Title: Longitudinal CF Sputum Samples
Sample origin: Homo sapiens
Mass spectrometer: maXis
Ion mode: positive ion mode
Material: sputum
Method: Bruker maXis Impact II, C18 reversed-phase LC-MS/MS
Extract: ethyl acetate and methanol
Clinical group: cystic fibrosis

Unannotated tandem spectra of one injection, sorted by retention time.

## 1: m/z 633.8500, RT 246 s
abundant (> 40 %): m/z 632.0135; 631.6782
less abundant (10–40 %): m/z 632.3486; 286.1355; 219.1320
low abundance (≤ 10 %): m/z 617.3358; 615.8396; 306.1613; 278.1581; 237.1314; 201.1228; 189.0839; 187.0718; 129.1001

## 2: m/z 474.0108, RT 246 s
abundant (> 40 %): m/z 278.1516; 270.1904; 253.1617; 147.1079; 136.0708
less abundant (10–40 %): m/z 470.3060; 469.7913; 392.1743; 279.0964; 251.1019; 249.1522; 217.1317; 120.0770; 86.0914

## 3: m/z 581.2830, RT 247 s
abundant (> 40 %): m/z 159.0876
less abundant (10–40 %): m/z 568.7841; 568.2855; 453.2285; 439.7357; 329.1578; 269.1220; 201.0833; 166.0812; 157.1294; 136.0706; 120.0758; 115.0816; 102.0499

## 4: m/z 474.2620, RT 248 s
abundant (> 40 %): m/z 253.1655; 136.0715
less abundant (10–40 %): m/z 469.8010; 426.3238; 391.2335; 385.2177; 278.1476; 251.0996; 243.1097; 229.1257; 147.1103; 120.0749; 116.0671; 91.0517

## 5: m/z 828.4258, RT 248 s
abundant (> 40 %): m/z 828.4223; 826.5159; 825.5081; 486.2483
less abundant (10–40 %): m/z 826.4246; 826.3628; 825.9692; 801.6243; 737.4496; 664.8676; 599.3412; 487.2494; 215.1362; 120.0721

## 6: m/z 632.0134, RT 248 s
abundant (> 40 %): m/z 632.0081
less abundant (10–40 %): m/z 570.7989; 564.7626; 557.3038; 286.1427; 276.1271; 242.1524; 237.1304; 229.1167; 201.1213; 186.1206; 147.1068; 129.0994; 110.0658

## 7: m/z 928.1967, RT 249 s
abundant (> 40 %): m/z 928.1964
less abundant (10–40 %): m/z 925.4410; 924.0277
low abundance (≤ 10 %): m/z 926.1062; 926.0084; 925.8061; 924.1718; 923.9578; 905.2224; 798.5629; 749.1628; 540.7555; 524.2896; 435.2285

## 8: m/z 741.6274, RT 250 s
abundant (> 40 %): m/z 741.6337; 215.1353; 187.1411
less abundant (10–40 %): m/z 665.8655; 500.7761; 450.7497; 450.2506; 263.1339
low abundance (≤ 10 %): m/z 739.3672; 739.0787; 737.7512; 614.8491; 555.2890; 413.2333

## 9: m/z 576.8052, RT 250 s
abundant (> 40 %): m/z 247.1412; 219.1465; 120.0758
less abundant (10–40 %): m/z 576.8065; 568.2884; 564.3157; 476.2166; 362.2071; 300.1523; 288.2089; 245.1224; 229.1528; 220.1488; 86.0904

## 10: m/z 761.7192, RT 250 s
abundant (> 40 %): m/z 761.7161
less abundant (10–40 %): m/z 741.8215; 729.3787; 727.0537; 690.6787; 571.8159; 86.0914
low abundance (≤ 10 %): m/z 742.5563; 724.3978; 692.5672; 593.1607; 376.2071; 215.1328; 120.0768

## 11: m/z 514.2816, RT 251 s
abundant (> 40 %): m/z 284.1946
less abundant (10–40 %): m/z 458.1963; 397.2797; 355.1702; 245.0771; 231.1622; 229.1505; 227.1724; 217.0792; 215.1339; 214.1196; 199.1798; 186.1209; 120.0742

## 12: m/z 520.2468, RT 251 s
abundant (> 40 %): m/z 237.1212
less abundant (10–40 %): m/z 382.1856; 285.1323; 265.1169; 238.1246; 235.1163; 136.0706
low abundance (≤ 10 %): m/z 497.2156; 257.1387; 193.0945; 192.0984; 166.0573; 120.0764; 110.0675

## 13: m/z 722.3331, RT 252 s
abundant (> 40 %): m/z 722.3344; 695.3500; 453.2264; 258.1094
less abundant (10–40 %): m/z 719.6973; 678.2715; 601.7935; 593.7728; 574.7759; 421.1676; 393.1774; 316.1491; 297.1192; 136.0718

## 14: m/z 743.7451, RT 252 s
abundant (> 40 %): m/z 743.7545; 742.1304; 741.8731; 741.6307; 741.3732; 665.8619; 665.3661; 614.8445; 558.7935; 558.3090; 450.7513; 217.1221; 187.1459; 136.0716

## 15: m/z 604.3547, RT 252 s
abundant (> 40 %): m/z 229.1530
less abundant (10–40 %): m/z 604.3542; 230.1526; 120.0764
low abundance (≤ 10 %): m/z 491.2701; 433.7376; 342.2364; 320.1880; 265.1198; 263.1416; 237.1169; 215.1308; 209.1003; 129.1002

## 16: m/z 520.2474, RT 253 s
abundant (> 40 %): m/z 237.1217
less abundant (10–40 %): m/z 382.1852; 285.1326; 265.1160; 263.1368; 257.1379; 238.1240; 235.1155; 136.0720; 120.0770; 110.0659
low abundance (≤ 10 %): m/z 400.1583; 283.1456; 192.0996

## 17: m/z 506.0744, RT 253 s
abundant (> 40 %): m/z 187.1416
less abundant (10–40 %): m/z 495.3268; 482.2951; 440.7812; 268.1331; 260.1933; 252.1308; 240.1279; 226.1517; 215.1352; 213.1591; 185.0878; 171.1074; 129.0977

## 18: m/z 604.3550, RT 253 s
abundant (> 40 %): m/z 229.1525
less abundant (10–40 %): m/z 604.3491; 230.1570
low abundance (≤ 10 %): m/z 542.2795; 538.7990; 495.2983; 434.2467; 433.7375; 342.2332; 237.1210; 231.1580; 203.1347; 200.1353; 120.0808

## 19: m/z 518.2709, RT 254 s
abundant (> 40 %): m/z 237.1221
less abundant (10–40 %): m/z 382.1865; 285.1314; 265.1179; 263.1350; 235.1160; 136.0720
low abundance (≤ 10 %): m/z 263.1003; 257.1364; 238.1258; 193.0931; 166.0593; 120.0770; 110.0691

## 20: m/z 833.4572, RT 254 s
abundant (> 40 %): m/z 833.4580; 831.4361; 800.4282; 665.8704; 665.3678; 614.8400; 585.3215; 584.8207; 486.2554; 215.1369
less abundant (10–40 %): m/z 801.4382; 666.3712; 585.8250; 558.2969

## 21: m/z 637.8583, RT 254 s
abundant (> 40 %): m/z 637.8546; 635.8376; 247.1419; 219.1462
less abundant (10–40 %): m/z 573.3370; 543.8112; 515.7884; 494.7663; 237.1214; 233.1601; 229.1510; 215.1364; 173.0874; 120.0751

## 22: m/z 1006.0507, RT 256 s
abundant (> 40 %): m/z 1006.0403; 1003.5662; 1002.5538
less abundant (10–40 %): m/z 975.7942; 943.9771; 917.8818; 914.5055; 849.5499; 800.4168; 792.8503; 777.7130; 731.6315; 494.2999; 229.1535

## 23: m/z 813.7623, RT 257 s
abundant (> 40 %): m/z 813.7599; 251.1462
less abundant (10–40 %): m/z 812.0728; 810.9044; 801.1897; 774.0689; 745.0761; 744.7217; 593.2834; 393.1917; 231.1644; 223.1554; 215.1422; 187.1399

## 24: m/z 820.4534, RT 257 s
abundant (> 40 %): m/z 820.4517
less abundant (10–40 %): m/z 762.4058; 761.9225
low abundance (≤ 10 %): m/z 817.8759; 705.8799; 705.3757; 670.4653; 656.3153; 557.2516; 344.2500; 231.1645; 188.1437; 187.1398; 120.0764

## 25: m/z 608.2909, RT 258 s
abundant (> 40 %): m/z 251.1470; 207.0961; 120.0760
less abundant (10–40 %): m/z 523.2229; 472.1933; 407.6742; 393.6768; 337.1620; 279.1709; 223.1507; 136.0712; 110.0661; 102.0487; 86.0910

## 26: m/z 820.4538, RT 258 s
abundant (> 40 %): m/z 820.4510; 761.9095
less abundant (10–40 %): m/z 818.4323; 818.4037; 818.1284; 817.6458; 792.6635; 770.3697; 762.9205; 762.4177; 754.4017; 500.3541; 136.0732; 120.0774

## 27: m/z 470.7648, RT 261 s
abundant (> 40 %): m/z 215.1189
less abundant (10–40 %): m/z 443.2592; 420.6665; 419.2943; 417.0403; 373.2294; 356.1945; 243.1157; 232.1736; 227.1117; 112.0932; 86.0917; 84.0841
low abundance (≤ 10 %): m/z 350.0974

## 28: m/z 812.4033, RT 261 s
abundant (> 40 %): m/z 812.4013
low abundance (≤ 10 %): m/z 808.4581; 807.4120; 778.3652; 774.8768; 769.0472; 768.3650; 695.3413; 684.3875; 649.8177; 649.3517; 568.7906; 475.2558; 279.1653

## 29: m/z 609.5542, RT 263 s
abundant (> 40 %): m/z 568.2854; 279.1671; 159.0887; 120.0760; 102.0495
less abundant (10–40 %): m/z 568.7859; 566.3074; 440.2443; 404.7144; 329.1614; 136.0723; 132.0970; 115.0813; 86.0921

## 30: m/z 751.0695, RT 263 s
abundant (> 40 %): m/z 751.0697; 251.1480
less abundant (10–40 %): m/z 252.1586; 223.1515; 120.0755
low abundance (≤ 10 %): m/z 749.1566; 747.3826; 708.3979; 683.0364; 608.6161; 439.2914; 279.1658; 137.0714; 130.0624
